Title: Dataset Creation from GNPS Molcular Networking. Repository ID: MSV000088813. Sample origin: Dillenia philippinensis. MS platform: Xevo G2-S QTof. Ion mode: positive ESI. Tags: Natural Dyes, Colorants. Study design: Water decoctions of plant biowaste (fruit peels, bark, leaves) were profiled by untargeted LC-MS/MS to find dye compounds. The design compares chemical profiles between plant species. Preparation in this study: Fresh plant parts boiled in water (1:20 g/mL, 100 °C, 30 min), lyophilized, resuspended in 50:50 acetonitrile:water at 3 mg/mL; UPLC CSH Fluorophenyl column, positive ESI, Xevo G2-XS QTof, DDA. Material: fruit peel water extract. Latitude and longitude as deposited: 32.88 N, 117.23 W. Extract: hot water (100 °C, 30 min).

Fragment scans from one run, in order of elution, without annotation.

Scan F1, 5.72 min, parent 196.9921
#ProductMz,Relative
61.008,14
62.021,10
65.034,31
67.937,13
69.000,35
71.948,11
72.938,40
73.927,12
76.030,10
77.036,100
78.038,21
79.022,14
81.030,24
86.936,8
91.057,10
92.049,11
93.975,8
95.011,17
100.936,10
105.029,11
106.073,16
108.019,10
115.056,10
120.091,10
121.026,11
127.060,11
128.067,19
148.021,9

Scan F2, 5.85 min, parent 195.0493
#ProductMz,Relative
51.023,2
59.998,1
63.016,2
65.036,16
67.061,1
71.949,4
72.937,3
74.014,2
75.019,2
77.034,100
78.038,10
82.979,2
84.997,3
91.047,1
92.024,4
93.033,13
94.038,3
95.049,3
121.033,5
131.987,2
132.997,2
134.056,2
151.054,2
153.067,1
164.038,2

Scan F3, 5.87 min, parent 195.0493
#ProductMz,Relative
65.038,14
69.000,2
71.074,2
71.949,5
72.935,3
74.939,2
77.036,100
78.042,9
85.001,2
93.033,16
94.040,5
95.051,7
111.042,2
121.031,5
139.053,2
147.979,2
151.054,2
165.064,2
188.055,2

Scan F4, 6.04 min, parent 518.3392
#ProductMz,Relative
60.077,2
67.050,1
71.072,11
77.040,1
79.052,3
81.069,1
86.095,84
87.100,4
91.053,3
93.067,3
95.087,2
98.985,18
104.108,27
105.112,2
108.082,1
109.104,1
118.919,2
121.098,1
124.997,100
126.008,3
127.002,2
135.048,1
136.931,3
166.065,9
184.073,41
185.079,4
186.077,1
344.983,1

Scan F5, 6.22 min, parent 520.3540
#ProductMz,Relative
71.070,4
80.975,1
86.095,66
87.098,2
98.983,13
104.106,4
124.997,100
126.003,2
166.062,3
184.073,40
185.079,1

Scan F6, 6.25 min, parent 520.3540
#ProductMz,Relative
71.070,5
80.973,1
86.095,68
87.100,2
98.983,15
104.106,9
124.999,100
166.062,5
184.073,39
185.079,1

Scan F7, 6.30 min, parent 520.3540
#ProductMz,Relative
60.080,2
67.051,1
71.072,7
79.055,1
81.071,2
86.093,84
87.100,3
91.057,1
93.073,1
95.087,2
98.985,13
104.106,40
105.106,2
124.999,100
126.003,1
127.007,1
166.062,7
184.073,40
185.079,2

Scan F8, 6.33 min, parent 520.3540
#ProductMz,Relative
60.079,2
67.055,3
69.067,1
70.065,1
71.070,9
79.052,2
81.073,3
86.097,72
87.096,3
91.055,2
91.994,1
93.073,2
95.087,3
98.983,18
104.108,38
105.114,2
107.085,2
108.099,2
119.094,1
124.999,100
126.006,1
159.999,3
163.020,1
166.065,10
184.073,37
185.079,4
212.055,1
378.252,1

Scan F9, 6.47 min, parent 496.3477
#ProductMz,Relative
60.077,1
70.062,3
71.070,7
80.977,2
84.957,1
86.093,84
87.102,4
93.069,1
98.983,20
104.106,49
105.114,2
124.999,100
126.001,2
163.010,1
166.060,8
184.075,27
185.084,2
290.968,1

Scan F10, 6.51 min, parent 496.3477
#ProductMz,Relative
71.070,10
72.074,2
77.036,3
81.067,4
86.097,86
87.098,8
95.081,2
98.981,17
102.967,2
104.106,52
105.108,2
109.104,2
110.977,2
119.085,5
124.999,100
126.008,4
133.094,2
147.119,2
162.034,3
166.065,12
171.067,2
175.145,4
184.073,27
185.082,2
201.064,3
231.958,2
243.117,2
312.940,2

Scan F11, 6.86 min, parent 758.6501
#ProductMz,Relative
86.095,15
124.999,13
184.073,100
185.073,3

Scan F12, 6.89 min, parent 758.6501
#ProductMz,Relative
86.095,18
98.985,1
124.999,15
184.073,100
185.079,3

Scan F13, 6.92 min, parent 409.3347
#ProductMz,Relative
67.055,19
77.034,32
79.052,45
81.069,44
91.053,100
93.069,72
95.083,63
103.056,8
105.070,98
106.073,10
107.083,57
109.097,23
117.068,20
119.085,89
120.089,9
121.100,45
129.067,17
130.073,8
131.086,27
133.101,51
135.117,10
143.090,12
145.104,24
147.119,14
157.101,10
159.115,16
161.135,9
175.148,10

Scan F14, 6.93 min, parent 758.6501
#ProductMz,Relative
86.093,17
98.985,1
124.999,15
184.073,100
185.079,2

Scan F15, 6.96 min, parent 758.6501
#ProductMz,Relative
86.095,14
98.981,1
124.999,15
184.073,100
185.073,2

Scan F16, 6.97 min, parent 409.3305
#ProductMz,Relative
67.051,22
69.067,10
77.034,18
79.057,55
81.069,56
91.053,100
92.057,11
93.067,67
95.085,56
105.068,77
107.083,71
109.104,22
117.070,26
119.089,60
120.087,10
121.098,49
122.104,13
127.009,10
129.072,18
131.083,24
133.103,50
134.106,9
143.082,15
144.100,10
145.101,25
147.122,18
159.123,14
175.145,22

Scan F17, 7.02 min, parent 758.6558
#ProductMz,Relative
86.095,17
124.999,14
184.073,100
185.079,3

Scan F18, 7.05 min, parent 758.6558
#ProductMz,Relative
86.095,17
98.981,1
124.999,15
184.073,100
185.079,2

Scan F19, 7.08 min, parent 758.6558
#ProductMz,Relative
86.095,18
124.999,15
184.073,100
185.073,2

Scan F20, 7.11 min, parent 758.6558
#ProductMz,Relative
86.095,17
124.999,15
184.073,100
185.073,2

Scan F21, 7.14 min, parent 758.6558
#ProductMz,Relative
86.095,18
124.999,15
184.073,100
185.076,2

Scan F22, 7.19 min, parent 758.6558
#ProductMz,Relative
86.095,17
124.999,15
184.073,100
185.079,2

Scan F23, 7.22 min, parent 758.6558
#ProductMz,Relative
86.095,18
124.997,16
184.073,100
185.076,2

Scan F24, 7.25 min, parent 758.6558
#ProductMz,Relative
86.095,18
124.999,16
184.073,100
185.076,2

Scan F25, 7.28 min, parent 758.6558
#ProductMz,Relative
86.093,17
124.999,15
184.073,100
185.079,2

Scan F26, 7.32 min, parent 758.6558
#ProductMz,Relative
86.095,18
124.999,15
184.073,100
185.076,2

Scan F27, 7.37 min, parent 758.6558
#ProductMz,Relative
86.093,18
124.999,16
184.073,100
185.079,2

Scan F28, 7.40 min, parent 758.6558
#ProductMz,Relative
86.095,18
124.999,16
184.073,100
185.073,2

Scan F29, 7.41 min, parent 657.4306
#ProductMz,Relative
81.073,33
84.957,45
103.054,37
109.104,33
119.087,42
121.112,33
130.999,51
160.997,36
187.044,65
199.157,32
203.030,74
208.102,32
213.159,30
215.189,46
227.184,32
248.100,36
278.075,31
295.199,73
297.214,30
311.292,31
352.821,33
360.161,38
450.330,38
465.178,31
493.304,45
496.262,31
613.378,100
614.392,80

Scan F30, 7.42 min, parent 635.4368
#ProductMz,Relative
81.071,9
91.051,10
93.069,9
95.085,20
105.068,12
107.087,16
109.102,10
117.035,11
119.085,34
121.103,15
123.117,5
131.086,9
133.101,22
135.044,15
145.027,22
147.045,13
159.115,13
161.135,10
163.036,100
164.043,7
173.134,8
175.148,10
187.147,6
189.165,16
201.166,17
203.179,9
213.171,7
215.183,20

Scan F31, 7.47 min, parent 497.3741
#ProductMz,Relative
67.051,12
77.036,8
79.052,22
81.067,39
91.053,36
93.067,46
95.083,91
105.068,73
107.083,78
109.099,39
119.082,100
120.087,6
121.098,69
123.115,6
131.083,16
133.099,89
134.104,6
135.115,20
145.099,29
147.114,52
149.131,7
159.115,26
161.129,18
173.134,10
175.148,7
187.150,7
189.162,65
190.165,7

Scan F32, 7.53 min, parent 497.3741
#ProductMz,Relative
67.051,6
77.036,9
79.052,18
81.067,32
91.051,31
93.067,40
95.083,92
105.068,67
107.083,70
109.097,33
119.082,99
120.087,7
121.098,72
123.115,8
131.083,13
133.099,100
134.104,6
135.115,20
145.099,29
147.114,50
149.131,9
159.115,24
161.129,17
173.128,10
175.148,7
187.150,7
189.159,79
190.168,8

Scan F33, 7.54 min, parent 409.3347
#ProductMz,Relative
67.055,21
77.036,23
79.052,63
81.067,37
91.053,74
93.069,65
95.085,69
103.054,8
105.068,100
106.073,12
107.085,48
109.097,13
115.053,7
117.068,20
119.085,85
120.091,7
121.098,31
122.109,8
129.072,8
130.073,9
131.086,19
133.106,27
135.117,11
143.082,11
145.104,23
146.111,8
147.112,14
159.113,16

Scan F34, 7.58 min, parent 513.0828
#ProductMz,Relative
79.015,3
119.049,2
121.026,19
145.025,3
163.041,2
165.017,6
187.041,2
213.055,6
227.070,2
228.076,2
241.051,3
243.063,2
255.064,11
256.072,17
271.057,2
283.058,100
284.068,94
285.069,11
295.059,12
297.073,29
298.079,3
309.072,3
313.071,34
314.074,4
323.091,9
324.096,2
325.072,2
337.071,2

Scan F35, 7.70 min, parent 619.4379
#ProductMz,Relative
81.069,5
91.053,11
93.069,4
95.085,11
105.068,6
107.085,9
109.102,4
119.049,24
121.105,7
131.088,3
133.099,7
135.117,6
145.101,6
147.042,100
148.046,6
149.131,4
159.120,5
161.135,5
163.154,3
165.049,2
173.136,4
175.148,4
187.147,3
189.165,7
201.166,7
203.182,4
213.165,3
215.177,11

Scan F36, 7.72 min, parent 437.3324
#ProductMz,Relative
67.053,16
77.036,17
79.052,29
81.069,32
91.051,56
93.069,41
95.085,52
105.068,75
106.073,9
107.085,38
109.102,18
117.068,15
119.085,100
121.098,26
129.070,11
130.073,10
131.083,37
133.101,44
143.080,17
144.095,18
145.101,32
147.119,25
157.101,11
159.118,22
171.115,8
173.142,9
185.132,9
189.171,11

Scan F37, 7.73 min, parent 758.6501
#ProductMz,Relative
86.093,16
98.981,1
124.999,14
166.065,1
184.073,100
185.079,3

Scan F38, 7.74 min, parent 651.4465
#ProductMz,Relative
93.067,12
95.085,23
105.070,13
107.083,17
109.102,14
117.037,29
119.085,29
120.089,9
121.103,22
130.078,10
133.101,18
145.030,70
146.034,15
147.122,13
149.056,13
159.115,12
161.135,12
177.054,100
178.057,39
179.066,9
189.159,16
201.169,27
203.185,11
213.165,11
215.174,23
614.407,10
615.412,39
616.433,19

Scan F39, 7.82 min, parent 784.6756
#ProductMz,Relative
86.093,15
124.999,10
184.073,100
185.073,3

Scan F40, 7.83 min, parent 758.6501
#ProductMz,Relative
86.093,16
124.999,13
184.073,100
185.079,2

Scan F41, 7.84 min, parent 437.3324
#ProductMz,Relative
67.051,17
77.034,18
79.052,36
81.071,36
91.055,62
93.069,61
95.083,64
105.068,89
107.085,39
109.102,23
117.066,20
119.085,100
121.098,40
128.065,11
129.072,19
131.086,32
133.101,63
134.106,9
142.078,11
143.085,17
145.104,30
147.114,39
157.106,13
159.115,33
161.129,11
171.118,13
173.134,17
189.165,18

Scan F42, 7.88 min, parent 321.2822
#ProductMz,Relative
55.050,3
65.036,16
66.045,5
67.053,52
68.060,4
69.068,12
77.036,69
78.038,8
79.052,100
80.057,12
81.069,62
83.084,11
91.055,75
92.057,7
93.067,48
94.070,6
95.085,37
97.064,11
105.070,5
107.089,7
108.093,4
109.104,6
119.085,3
121.105,6
122.972,3
175.988,3
179.003,3
206.115,3

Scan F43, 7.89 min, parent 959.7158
#ProductMz,Relative
85.025,1
335.263,1
347.095,4
405.136,7
519.291,25
520.294,4
681.348,100
682.347,21
683.358,2
797.512,7
798.518,2

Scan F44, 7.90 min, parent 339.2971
#ProductMz,Relative
55.049,14
57.071,6
65.034,8
66.043,7
67.055,76
69.072,49
69.923,7
77.036,56
79.053,100
80.057,10
81.067,45
82.072,5
83.088,20
84.085,6
91.055,78
92.057,8
93.067,70
94.072,5
95.083,33
97.062,12
103.054,16
105.068,26
107.081,23
108.089,6
109.102,8
111.077,6
122.104,6
189.084,8

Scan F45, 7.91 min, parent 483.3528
#ProductMz,Relative
79.052,31
81.067,39
91.053,50
93.073,73
95.087,54
105.068,81
107.083,52
109.099,22
117.073,23
119.085,100
120.089,21
121.103,35
129.067,20
131.090,29
133.101,67
143.085,34
145.096,57
147.114,39
157.101,26
159.115,58
171.123,19
173.131,42
175.148,34
187.147,27
189.162,24
197.132,19
215.174,39
377.270,24

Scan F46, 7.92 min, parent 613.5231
#ProductMz,Relative
67.053,48
77.036,22
79.053,59
81.067,90
91.051,63
93.069,100
95.085,82
105.068,60
107.085,45
109.104,28
117.070,31
119.085,71
121.100,35
129.067,20
131.083,58
133.103,42
135.115,20
143.085,16
145.099,55
147.114,24
149.136,14
157.098,14
159.113,35
161.127,12
171.115,20
173.134,18
185.135,11
187.153,12

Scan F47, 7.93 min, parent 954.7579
#ProductMz,Relative
67.053,7
79.052,13
81.067,27
83.084,6
91.035,9
93.069,18
95.085,25
105.070,9
107.085,10
109.099,14
119.085,10
121.103,26
123.119,10
131.083,14
133.101,14
135.120,14
145.104,7
147.119,11
149.131,13
159.118,11
161.135,9
163.151,7
173.134,12
175.148,6
259.205,6
261.224,22
335.259,100
336.256,21

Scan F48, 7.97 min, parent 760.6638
#ProductMz,Relative
86.093,20
124.997,15
184.073,100
185.076,3

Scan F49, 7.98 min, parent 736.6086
#ProductMz,Relative
60.083,3
71.076,4
81.069,3
86.093,40
87.102,9
104.108,3
107.089,3
119.094,3
120.087,2
123.115,3
124.999,30
141.058,2
142.100,2
156.036,2
166.060,6
184.073,100
185.073,8
186.077,5
233.228,3
263.046,3
320.261,7
321.269,3
390.324,2
482.305,13
483.326,3
552.350,5
556.498,3
718.533,3

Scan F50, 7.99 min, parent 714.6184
#ProductMz,Relative
67.055,16
68.050,6
69.067,7
79.050,11
81.065,10
82.065,6
91.057,6
93.071,16
94.066,9
95.083,15
96.087,6
105.066,7
107.087,8
109.104,11
119.096,8
121.100,7
133.101,7
149.126,5
234.229,5
250.257,7
252.271,5
262.254,100
263.259,21
264.276,29
280.291,8
282.288,7
370.954,5
518.498,5

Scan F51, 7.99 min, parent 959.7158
#ProductMz,Relative
85.025,7
95.079,14
109.097,13
111.057,6
121.105,8
123.110,10
127.039,10
149.124,7
173.134,8
203.060,12
261.231,7
335.259,18
337.274,19
347.106,15
405.132,14
429.166,7
506.483,7
519.295,47
520.307,10
521.321,40
681.359,100
682.374,16
683.363,78
797.518,8
798.529,9
799.524,32
800.548,9
838.809,7
